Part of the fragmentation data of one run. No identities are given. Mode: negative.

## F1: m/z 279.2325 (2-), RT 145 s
MZ | RelativeIntensity
60.8379 | 1
78.0699 | 2
78.0780 | 2
78.0837 | 5
78.0928 | 6
78.0966 | 1
78.1043 | 7
78.1145 | 4
94.6295 | 2
96.9590 | 2
109.1645 | 3
109.1719 | 2
112.6155 | 2
121.9800 | 2
121.9983 | 7
122.0058 | 2
122.0135 | 4
122.0248 | 6
122.0368 | 3
122.0470 | 4
122.0580 | 1
122.0673 | 2
127.3289 | 2
127.3777 | 1
180.4635 | 2
212.6923 | 4
220.4552 | 1
279.2332 | 100

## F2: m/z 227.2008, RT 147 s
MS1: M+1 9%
MZ | RelativeIntensity
78.0703 | 2
78.0809 | 7
78.0921 | 6
78.0969 | 2
78.1059 | 4
78.1139 | 3
110.1243 | 2
121.9756 | 2
121.9966 | 8
122.0190 | 9
122.0278 | 2
122.0451 | 6
122.0608 | 2
166.8642 | 1
227.2015 | 100

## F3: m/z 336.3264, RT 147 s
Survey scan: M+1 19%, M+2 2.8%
MZ | RelativeIntensity
68.9254 | 3
78.0486 | 5
78.0544 | 4
78.0643 | 4
78.0697 | 7
78.0758 | 3
78.0799 | 18
78.0899 | 14
78.0986 | 8
78.1030 | 22
78.1098 | 4
109.1230 | 4
121.9528 | 4
121.9737 | 7
121.9932 | 16
122.0124 | 13
122.0232 | 12
122.0297 | 7
122.0377 | 17
122.0495 | 6
122.0622 | 5
139.0796 | 4
211.8001 | 14
211.8203 | 3
216.8690 | 3
336.3290 | 100

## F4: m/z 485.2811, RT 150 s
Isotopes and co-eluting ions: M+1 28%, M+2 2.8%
MZ | RelativeIntensity
62.9631 | 9
78.0544 | 3
78.0608 | 2
78.0660 | 3
78.0714 | 2
78.0770 | 4
78.0826 | 6
78.0935 | 3
78.0973 | 5
78.1029 | 8
78.1112 | 4
78.9579 | 5
109.1399 | 4
121.9646 | 3
121.9745 | 4
121.9866 | 4
121.9963 | 9
122.0182 | 12
122.0359 | 7
122.0460 | 4
122.0533 | 2
122.0634 | 3
216.9240 | 2
264.0948 | 2
280.1228 | 2
453.2174 | 3
469.2546 | 2
485.2831 | 100

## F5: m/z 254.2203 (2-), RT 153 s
MZ | RelativeIntensity
58.2962 | 1
62.3819 | 1
78.0671 | 1
78.0794 | 6
78.0924 | 5
78.1039 | 6
78.1139 | 2
78.1183 | 1
92.2261 | 1
93.8192 | 1
110.1373 | 2
110.1457 | 2
112.7351 | 1
121.9766 | 2
121.9914 | 3
122.0018 | 3
122.0167 | 7
122.0369 | 5
122.0477 | 3
122.0674 | 2
128.4725 | 1
182.0801 | 1
189.0283 | 1
212.2645 | 3
216.9242 | 1
222.4246 | 1
233.5647 | 1
254.2208 | 100

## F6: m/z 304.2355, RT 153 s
MZ | RelativeIntensity
59.0127 | 3
78.0672 | 5
78.0716 | 6
78.0765 | 8
78.0816 | 14
78.0908 | 9
78.0983 | 14
78.1031 | 11
78.1106 | 10
83.9859 | 3
121.9694 | 5
121.9780 | 4
121.9887 | 7
121.9979 | 18
122.0162 | 15
122.0312 | 17
122.0400 | 11
122.0543 | 9
209.8657 | 24
216.9277 | 4
250.1944 | 3
260.2470 | 9
304.2365 | 100

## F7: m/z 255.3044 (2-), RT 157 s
MZ | RelativeIntensity
78.0767 | 83
78.0875 | 66
78.1004 | 79
121.9901 | 97
122.0106 | 90
122.0263 | 65
122.0352 | 100

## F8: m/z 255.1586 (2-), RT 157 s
MZ | RelativeIntensity
78.0793 | 72
78.0909 | 71
121.9963 | 71
122.0170 | 100

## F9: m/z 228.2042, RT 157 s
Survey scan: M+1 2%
MZ | RelativeIntensity
78.0462 | 2
78.0673 | 2
78.0715 | 3
78.0747 | 2
78.0787 | 4
78.0843 | 6
78.0908 | 6
78.0965 | 4
78.1062 | 7
97.0006 | 3
121.9734 | 3
121.9880 | 2
121.9977 | 10
122.0113 | 4
122.0204 | 13
122.0389 | 8
122.0581 | 2
122.0670 | 3
141.9973 | 2
183.0929 | 2
213.8091 | 5
228.2049 | 100

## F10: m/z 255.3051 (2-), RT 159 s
MZ | RelativeIntensity
78.0833 | 80
78.0911 | 30
78.0964 | 80
78.1063 | 80
78.1175 | 28
109.4186 | 27
122.0050 | 38
122.0201 | 98
122.0321 | 55
122.0411 | 51
122.0513 | 27
210.2152 | 100

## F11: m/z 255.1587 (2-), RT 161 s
MZ | RelativeIntensity
78.0795 | 60
78.0915 | 85
78.1011 | 47
78.1068 | 44
122.0151 | 68
122.0447 | 62
210.2069 | 100

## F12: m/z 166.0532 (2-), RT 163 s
MZ | RelativeIntensity
78.0676 | 3
78.0792 | 9
78.0917 | 9
78.1014 | 8
78.1116 | 3
78.1160 | 3
79.9563 | 54
109.9931 | 2
121.9928 | 7
122.0034 | 2
122.0184 | 12
122.0364 | 7
122.0649 | 3
150.0086 | 3
166.0536 | 100

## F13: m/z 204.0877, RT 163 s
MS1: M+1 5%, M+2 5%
MZ | RelativeIntensity
55.0160 | 1
61.0261 | 1
76.9515 | 7
78.0679 | 2
78.0722 | 2
78.0767 | 3
78.0816 | 8
78.0902 | 4
78.0959 | 3
78.1017 | 6
78.1078 | 2
78.1132 | 3
121.9735 | 2
121.9902 | 3
122.0006 | 6
122.0109 | 1
122.0171 | 9
122.0297 | 2
122.0408 | 8
122.0621 | 3
122.0871 | 2
126.1283 | 3
180.8282 | 2
204.0883 | 100

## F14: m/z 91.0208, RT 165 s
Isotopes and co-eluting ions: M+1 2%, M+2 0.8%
MZ | RelativeIntensity
59.9662 | 17
74.9897 | 100
75.9612 | 11
78.0802 | 7
78.0854 | 6
78.0919 | 9
78.0979 | 8
78.1070 | 10
91.0210 | 17

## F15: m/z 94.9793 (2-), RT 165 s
MZ | RelativeIntensity
76.9690 | 100
78.0805 | 9
78.0928 | 7
78.1020 | 8
94.9796 | 59

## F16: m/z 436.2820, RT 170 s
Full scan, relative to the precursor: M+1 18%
MZ | RelativeIntensity
78.0717 | 4
78.0818 | 12
78.0930 | 11
78.1047 | 14
78.9580 | 66
121.9752 | 4
121.9942 | 10
122.0048 | 4
122.0149 | 6
122.0253 | 11
122.0393 | 11
140.0111 | 18
152.9949 | 16
153.9986 | 3
196.0377 | 34
210.7794 | 14
239.2386 | 14
256.2387 | 3
283.7057 | 3
354.6756 | 4
354.7344 | 3
375.2312 | 4
436.2851 | 100

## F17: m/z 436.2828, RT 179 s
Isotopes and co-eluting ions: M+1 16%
MZ | RelativeIntensity
78.0677 | 4
78.0801 | 10
78.0932 | 6
78.0976 | 8
78.1039 | 10
78.1135 | 4
78.9580 | 65
121.9682 | 4
121.9928 | 9
122.0176 | 14
122.0391 | 11
122.0543 | 3
140.0111 | 15
152.9952 | 15
196.0377 | 31
210.7813 | 11
239.2383 | 15
375.2340 | 3
436.2851 | 100

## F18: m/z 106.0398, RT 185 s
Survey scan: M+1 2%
MZ | RelativeIntensity
63.9232 | 20
78.0584 | 30
78.0692 | 36
78.0761 | 34
78.0794 | 35
78.0847 | 74
78.0949 | 78
78.1003 | 94
78.1034 | 67
78.1080 | 53
78.1126 | 24
106.0397 | 100

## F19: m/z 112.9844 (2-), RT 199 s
MZ | RelativeIntensity
68.9947 | 100
78.0763 | 4
78.0889 | 5
121.9932 | 6
122.0177 | 8
122.0361 | 6

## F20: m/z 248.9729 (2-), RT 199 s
MZ | RelativeIntensity
78.0658 | 4
78.0745 | 4
78.0791 | 10
78.0875 | 4
78.0935 | 8
78.0985 | 4
78.1039 | 9
78.1142 | 4
81.0731 | 2
87.6426 | 2
109.4773 | 2
109.4849 | 3
109.4932 | 2
121.9685 | 5
121.9857 | 4
121.9941 | 12
122.0106 | 7
122.0221 | 10
122.0434 | 9
122.0628 | 3
127.7087 | 2
179.6609 | 2
180.9912 | 2
201.3882 | 2
213.3011 | 3
221.1101 | 2
248.9733 | 100
267.4215 | 2

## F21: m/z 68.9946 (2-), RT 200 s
MZ | RelativeIntensity
51.0129 | 2
68.9947 | 100
78.0655 | 3
78.0775 | 8
78.0833 | 3
78.0903 | 8
78.0961 | 3
78.1003 | 7
78.1057 | 3
78.1154 | 4

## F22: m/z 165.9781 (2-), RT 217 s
MZ | RelativeIntensity
57.9745 | 10
78.0790 | 3
78.0894 | 3
78.1026 | 3
79.9563 | 47
80.9638 | 2
121.9962 | 3
122.0156 | 4
122.0316 | 2
122.0417 | 2
134.0060 | 21
165.9784 | 100

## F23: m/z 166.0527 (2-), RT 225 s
MZ | RelativeIntensity
57.9746 | 51
63.9435 | 7
78.0588 | 6
78.0680 | 8
78.0813 | 29
78.0894 | 10
78.0943 | 23
78.1005 | 9
78.1051 | 28
78.1158 | 14
79.9563 | 55
95.5670 | 6
99.5693 | 6
102.0336 | 10
109.9575 | 9
121.9710 | 6
121.9793 | 9
121.9945 | 26
122.0215 | 38
122.0329 | 6
122.0423 | 29
122.0539 | 6
122.0630 | 9
122.3714 | 6
128.2691 | 7
134.0060 | 93
166.0534 | 100
181.7894 | 6

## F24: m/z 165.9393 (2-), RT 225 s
MZ | RelativeIntensity
57.9746 | 47
78.0985 | 4
78.1034 | 4
79.9563 | 12
102.0337 | 8
121.9963 | 4
122.0155 | 5
122.0297 | 5
134.0060 | 100

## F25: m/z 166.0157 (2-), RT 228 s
MZ | RelativeIntensity
57.9746 | 50
78.0791 | 7
78.0905 | 6
78.0963 | 5
79.9563 | 11
102.0338 | 9
121.9937 | 6
122.0177 | 9
134.0060 | 100

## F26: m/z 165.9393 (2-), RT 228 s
MZ | RelativeIntensity
57.9746 | 47
78.0784 | 5
78.0908 | 4
79.9564 | 12
102.0338 | 8
121.9972 | 5
122.0201 | 6
122.0388 | 6
134.0060 | 100

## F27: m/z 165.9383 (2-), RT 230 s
MZ | RelativeIntensity
57.9746 | 48
79.9563 | 11
102.0338 | 10
122.0171 | 5
134.0060 | 100

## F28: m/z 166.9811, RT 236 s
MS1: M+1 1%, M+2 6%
MZ | RelativeIntensity
57.9746 | 8
58.9780 | 1
78.0568 | 1
78.0686 | 2
78.0799 | 6
78.0913 | 5
78.0957 | 2
78.0999 | 2
78.1053 | 3
78.1136 | 2
79.9562 | 3
103.0372 | 2
121.9290 | 1
121.9764 | 2
121.9988 | 5
122.0104 | 2
122.0208 | 6
122.0373 | 6
122.0476 | 2
122.0637 | 1
124.9381 | 1
127.8928 | 1
135.0096 | 18
166.9815 | 100

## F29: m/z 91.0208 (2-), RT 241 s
MZ | RelativeIntensity
59.9661 | 12
74.9897 | 69
75.9610 | 6
78.0747 | 5
78.0798 | 7
78.0882 | 5
78.0956 | 8
78.1050 | 6
91.0210 | 8
93.0003 | 100

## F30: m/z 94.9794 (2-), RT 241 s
MZ | RelativeIntensity
76.9690 | 100
78.0790 | 8
78.0930 | 4
78.1039 | 6
94.9795 | 57

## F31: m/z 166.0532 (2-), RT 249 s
MZ | RelativeIntensity
57.9746 | 4
78.0702 | 3
78.0811 | 8
78.0922 | 8
78.0999 | 2
78.1056 | 5
78.1137 | 3
79.9563 | 54
80.9640 | 2
121.9942 | 6
122.0045 | 3
122.0155 | 9
122.0412 | 8
122.0585 | 3
134.0056 | 8
166.0536 | 100

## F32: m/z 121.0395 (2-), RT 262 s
MZ | RelativeIntensity
54.9675 | 20
75.3703 | 16
78.0567 | 20
78.0676 | 38
78.0793 | 100
78.0854 | 18
78.0905 | 78
78.0993 | 37
78.1048 | 64
78.1130 | 48
84.8549 | 17
92.8846 | 17
94.8905 | 18
94.8985 | 17
95.4237 | 17
109.4584 | 22
127.6760 | 25
137.4824 | 16

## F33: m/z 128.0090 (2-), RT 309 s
MZ | RelativeIntensity
56.5953 | 12
69.1639 | 12
69.7061 | 11
78.0696 | 21
78.0809 | 75
78.0912 | 66
78.0995 | 24
78.1052 | 62
78.1134 | 22
94.7323 | 13
101.6196 | 15
101.8623 | 14
109.2808 | 31
109.2887 | 22
116.9128 | 13
121.9747 | 19
121.9953 | 71
122.0165 | 100
122.0439 | 58
122.0599 | 21
128.0094 | 27

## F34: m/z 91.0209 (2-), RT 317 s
MZ | RelativeIntensity
59.9661 | 14
74.9897 | 71
75.9608 | 7
78.0815 | 11
78.0953 | 9
78.1056 | 10
78.1157 | 4
91.0206 | 9
93.0003 | 100

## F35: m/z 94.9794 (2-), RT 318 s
MZ | RelativeIntensity
76.9690 | 100
78.0810 | 6
78.0942 | 5
78.1049 | 7
94.9796 | 61

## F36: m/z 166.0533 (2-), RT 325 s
MZ | RelativeIntensity
78.0701 | 3
78.0799 | 5
78.0899 | 3
78.0958 | 4
78.0976 | 3
78.1025 | 4
78.1103 | 3
78.1151 | 2
79.9563 | 55
121.9928 | 4
122.0031 | 2
122.0121 | 3
122.0235 | 7
122.0373 | 3
122.0475 | 2
166.0536 | 100

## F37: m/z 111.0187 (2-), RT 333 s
MZ | RelativeIntensity
61.2588 | 10
78.0660 | 21
78.0710 | 20
78.0769 | 39
78.0831 | 34
78.0862 | 26
78.0876 | 24
78.0897 | 33
78.0984 | 20
78.1040 | 68
78.1130 | 27
94.8184 | 13
109.3669 | 13
109.3882 | 17
109.3971 | 14
111.0186 | 100
121.9746 | 15
121.9853 | 18
121.9974 | 69
122.0079 | 29
122.0204 | 85
122.0376 | 64
127.5863 | 16
127.5971 | 13

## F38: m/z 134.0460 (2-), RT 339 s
MZ | RelativeIntensity
63.0393 | 2
78.0712 | 4
78.0783 | 9
78.0837 | 4
78.0910 | 10
78.0957 | 4
78.1016 | 10
78.1108 | 5
78.1161 | 2
78.1323 | 2
92.0242 | 7
94.9198 | 2
107.0353 | 34
109.4937 | 2
109.5018 | 3
109.5107 | 3
121.9713 | 4
121.9955 | 11
122.0106 | 4
122.0213 | 8
122.0286 | 8
122.0413 | 10
122.0602 | 3
122.1299 | 2
127.7141 | 2
127.7243 | 3
127.7369 | 2
134.0463 | 100

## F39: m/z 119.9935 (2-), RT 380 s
MZ | RelativeIntensity
54.2467 | 5
55.2605 | 5
73.2961 | 5
76.9511 | 16
78.0726 | 10
78.0844 | 29
78.0885 | 9
78.0955 | 28
78.0995 | 7
78.1039 | 13
78.1093 | 10
78.1180 | 12
94.9665 | 6
105.7268 | 5
109.5686 | 6
119.9937 | 100
121.9840 | 6
122.0069 | 19
122.0182 | 18
122.0293 | 24
122.0462 | 24
122.0634 | 6
122.0729 | 6
127.7985 | 5
127.8109 | 5

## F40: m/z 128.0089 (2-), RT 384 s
MZ | RelativeIntensity
78.0679 | 18
78.0806 | 85
78.0889 | 32
78.0947 | 46
78.1001 | 30
78.1056 | 53
78.1100 | 13
78.1162 | 35
87.8295 | 12
88.2125 | 14
94.6537 | 19
109.1927 | 20
118.2503 | 14
118.8993 | 13
121.9755 | 18
121.9906 | 34
122.0016 | 40
122.0108 | 16
122.0190 | 100
122.0388 | 77
122.0606 | 24
122.0697 | 14
128.0097 | 62

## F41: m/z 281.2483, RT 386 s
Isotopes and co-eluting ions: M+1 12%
MZ | RelativeIntensity
78.0534 | 2
78.0587 | 2
78.0714 | 3
78.0781 | 4
78.0827 | 10
78.0905 | 2
78.0950 | 7
78.0992 | 3
78.1049 | 10
78.1141 | 3
92.9133 | 2
121.9587 | 2
121.9722 | 2
121.9946 | 5
122.0056 | 5
122.0184 | 8
122.0367 | 5
122.0478 | 7
122.0652 | 3
166.1815 | 2
275.7769 | 1
281.2489 | 100

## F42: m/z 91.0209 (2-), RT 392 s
MZ | RelativeIntensity
59.9661 | 12
74.9897 | 71
75.9610 | 6
78.0821 | 9
78.0917 | 8
78.1051 | 11
78.1177 | 6
91.0210 | 9
93.0003 | 100

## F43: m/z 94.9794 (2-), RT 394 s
MZ | RelativeIntensity
76.9690 | 100
78.0826 | 4
78.0961 | 5
78.1085 | 5
94.9796 | 60

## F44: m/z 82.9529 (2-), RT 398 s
MZ | RelativeIntensity
66.2654 | 1
66.9581 | 8
78.0722 | 1
78.0799 | 1
78.0854 | 2
78.0932 | 3
78.0997 | 2
78.1041 | 3
78.1095 | 1
78.1156 | 1
78.1201 | 1
82.9531 | 100
91.7030 | 1
93.8177 | 1
95.0200 | 1
98.6335 | 1

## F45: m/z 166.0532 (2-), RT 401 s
MZ | RelativeIntensity
78.0848 | 4
78.0906 | 2
78.0959 | 3
78.1053 | 7
78.1186 | 2
79.9563 | 52
80.9640 | 3
109.7320 | 2
121.9933 | 3
122.0041 | 4
122.0159 | 3
122.0264 | 5
122.0441 | 7
166.0536 | 100

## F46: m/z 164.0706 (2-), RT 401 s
MZ | RelativeIntensity
72.0081 | 24
73.2969 | 5
78.0603 | 7
78.0722 | 7
78.0792 | 9
78.0841 | 23
78.0959 | 25
78.1050 | 26
78.1141 | 5
78.1189 | 8
78.1389 | 6
81.1028 | 5
102.8082 | 5
109.4920 | 11
109.5011 | 5
121.9546 | 6
121.9786 | 8
121.9920 | 7
122.0010 | 28
122.0229 | 38
122.0412 | 21
122.0520 | 10
122.0691 | 8
127.7099 | 5
147.0442 | 100
164.0711 | 71
180.9905 | 8
181.0065 | 7

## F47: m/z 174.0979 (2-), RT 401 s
MZ | RelativeIntensity
54.2387 | 7
56.2341 | 5
75.0116 | 20
78.0694 | 13
78.0814 | 25
78.0889 | 6
78.0939 | 27
78.1035 | 27
78.1091 | 10
78.1181 | 12
93.7684 | 5
94.6270 | 6
109.1342 | 5
109.1677 | 8
121.9771 | 10
122.0008 | 30
122.0144 | 8
122.0252 | 32
122.0442 | 30
127.3301 | 9
127.3402 | 5
127.3907 | 6
156.0746 | 100
174.0983 | 59
180.4586 | 7
180.4763 | 6

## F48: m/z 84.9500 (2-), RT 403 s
MZ | RelativeIntensity
52.0329 | 2
68.9553 | 7
73.2333 | 2
75.5083 | 2
78.0480 | 2
78.0703 | 2
78.0795 | 4
78.0851 | 5
78.0951 | 8
78.0996 | 2
78.1025 | 4
78.1080 | 6
78.1153 | 3
78.1198 | 3
78.1290 | 2
84.9501 | 100
93.8198 | 2

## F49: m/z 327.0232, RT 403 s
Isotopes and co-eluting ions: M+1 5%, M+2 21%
MZ | RelativeIntensity
75.0413 | 10
78.0393 | 11
78.0733 | 12
78.0862 | 42
78.0929 | 40
78.0985 | 33
78.1084 | 56
82.9530 | 100
121.9813 | 14
122.0063 | 45
122.0191 | 49
122.0307 | 40
122.0498 | 48
211.9703 | 47

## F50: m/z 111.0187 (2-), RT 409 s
MZ | RelativeIntensity
78.0260 | 2
78.0697 | 4
78.0782 | 5
78.0837 | 5
78.0875 | 2
78.0926 | 9
78.1038 | 10
78.1152 | 6
84.7140 | 2
111.0189 | 100
116.4738 | 2
118.3266 | 2
121.6923 | 2
121.9708 | 3
121.9969 | 11
122.0139 | 7
122.0252 | 6
122.0367 | 7
122.0469 | 3
122.0600 | 3
122.0689 | 3

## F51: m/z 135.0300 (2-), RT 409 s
MZ | RelativeIntensity
65.0133 | 7
66.0086 | 7
78.0687 | 4
78.0759 | 6
78.0834 | 12
78.0881 | 6
78.0926 | 6
78.0973 | 4
78.1011 | 17
78.1087 | 6
78.1135 | 8
78.1194 | 5
92.0243 | 100
109.3147 | 4
121.9672 | 4
121.9805 | 5
121.9966 | 10
122.0079 | 8
122.0233 | 20
122.0329 | 13
122.0467 | 14
122.0560 | 4
127.5058 | 5
135.0304 | 77

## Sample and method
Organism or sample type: Mus musculus
Instrument: Thermo Q Exactive HF hybrid Orbitrap
Study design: Mouse pancreatic cancer cells were treated with the glutamine antagonist DON, its pro-drug DRP-104, or vehicle to study effects on cellular metabolism. The design compares treated and vehicle cells by untargeted HILIC LC-MS metabolomics.
This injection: treatment: DON (6-diazo-5-oxo-L-norleucine); material: cultured cells; chromatography: HILIC; SeQuant ZIC- pHILIC (150 x 2.1mm, 5um)
Title: Targeting Pancreatic Cancer Metabolic Dependencies through Glutamine Antagonism.
